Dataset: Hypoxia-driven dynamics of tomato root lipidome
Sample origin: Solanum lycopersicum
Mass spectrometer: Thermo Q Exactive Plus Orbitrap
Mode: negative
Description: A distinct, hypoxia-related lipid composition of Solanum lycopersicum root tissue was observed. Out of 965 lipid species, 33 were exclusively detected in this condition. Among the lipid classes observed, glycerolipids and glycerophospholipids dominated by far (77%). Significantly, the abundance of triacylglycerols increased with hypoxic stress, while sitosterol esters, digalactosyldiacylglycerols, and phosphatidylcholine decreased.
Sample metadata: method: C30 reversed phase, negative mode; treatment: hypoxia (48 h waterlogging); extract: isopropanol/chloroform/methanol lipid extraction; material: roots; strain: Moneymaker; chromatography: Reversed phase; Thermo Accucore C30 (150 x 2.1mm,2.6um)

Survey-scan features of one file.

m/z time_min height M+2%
131.914 20.44 3.2e5 -
134.921 20.44 2.8e5 -
187.888 20.44 1.5e5 -
158.981 20.44 1.5e5 -
158.911 20.44 1.4e5 -
144.916 20.44 1.1e5 -
144.928 20.44 8.1e4 -
219.878 20.46 2.5e5 -
216.879 20.46 2.3e5 -
333.856 20.46 2.0e5 -
221.878 20.46 1.7e5 -
826.634 20.46 8.7e4 -
192.890 20.46 7.8e4 -
246.824 20.46 7.1e4 -
161.918 20.46 7.1e4 -
284.867 20.46 5.8e4 -
132.872 20.46 5.7e4 -
160.917 20.49 4.9e5 -
383.259 20.49 4.5e5 -
336.856 20.49 3.2e5 41
220.877 20.49 2.5e5 -
118.935 20.49 2.4e5 -
128.927 20.49 2.1e5 -
157.900 20.49 2.1e5 -
158.967 20.49 1.6e5 -
160.990 20.49 1.6e5 -
116.923 20.49 1.0e5 -
144.917 20.49 9.7e4 -
146.938 20.49 8.8e4 -
158.892 20.49 8.0e4 -
136.890 20.52 3.1e5 -
101.923 20.52 2.0e5 -
115.960 20.52 1.9e5 -
483.196 20.52 1.4e5 -
116.969 20.52 1.3e5 -
115.941 20.52 1.1e5 -
186.887 20.52 9.3e4 -
144.979 20.52 8.8e4 -
782.524 20.52 6.3e4 -
796.577 20.54 5.6e5 22
130.928 20.54 4.6e5 -
750.587 20.54 4.6e5 11
159.982 20.54 9.7e4 -
842.673 20.57 8.1e4 -
236.930 20.57 6.4e4 -
158.909 20.60 1.5e5 -
112.980 20.65 2.3e5 -
868.608 20.65 2.2e5 -
700.610 20.65 9.5e4 -
737.594 20.68 2.0e5 -
783.600 20.68 1.3e5 -
239.060 20.68 8.6e4 -
434.372 20.68 8.2e4 -
814.587 20.68 6.8e4 -
956.665 20.68 5.7e4 -
879.636 20.70 1.4e5 -
165.040 20.70 7.8e4 -
313.079 20.70 7.0e4 -
130.928 20.73 3.7e5 -
115.879 20.73 1.5e5 -
158.909 20.73 1.3e5 -
870.623 20.76 3.3e5 -
763.609 20.76 9.1e4 -
481.463 20.76 5.8e4 -
115.923 20.78 1.5e5 -
158.981 20.78 1.4e5 -
898.655 20.78 1.1e5 -
853.620 20.81 9.4e4 -
826.588 20.81 9.1e4 -
100.925 20.84 5.3e5 -
176.912 20.84 2.0e5 -
712.610 20.84 1.3e5 -
780.597 20.84 7.7e4 -
856.607 20.86 4.5e5 16
417.876 20.89 9.2e4 -
112.997 20.89 7.7e4 -
158.892 20.89 7.1e4 -
772.587 20.92 7.6e4 -
783.600 20.92 6.6e4 -
332.827 20.94 9.4e4 -
810.601 20.94 8.9e4 -
146.922 21.00 3.5e5 -
763.609 21.00 9.8e4 -
685.615 21.00 8.9e4 -
112.998 21.00 8.2e4 -
144.931 21.00 5.5e4 -
840.613 21.02 6.3e4 -
552.202 21.05 6.6e4 -
789.625 21.05 5.5e4 -
112.980 21.08 2.3e5 -
127.039 21.08 6.5e4 -
158.892 21.10 7.9e4 -
975.725 21.10 6.1e4 -
527.447 21.13 2.3e5 -
115.915 21.13 1.5e5 -
867.636 21.13 1.0e5 -
453.226 21.13 6.0e4 -
872.684 21.16 3.0e5 20
583.136 21.16 1.2e5 -
198.864 21.16 1.0e5 -
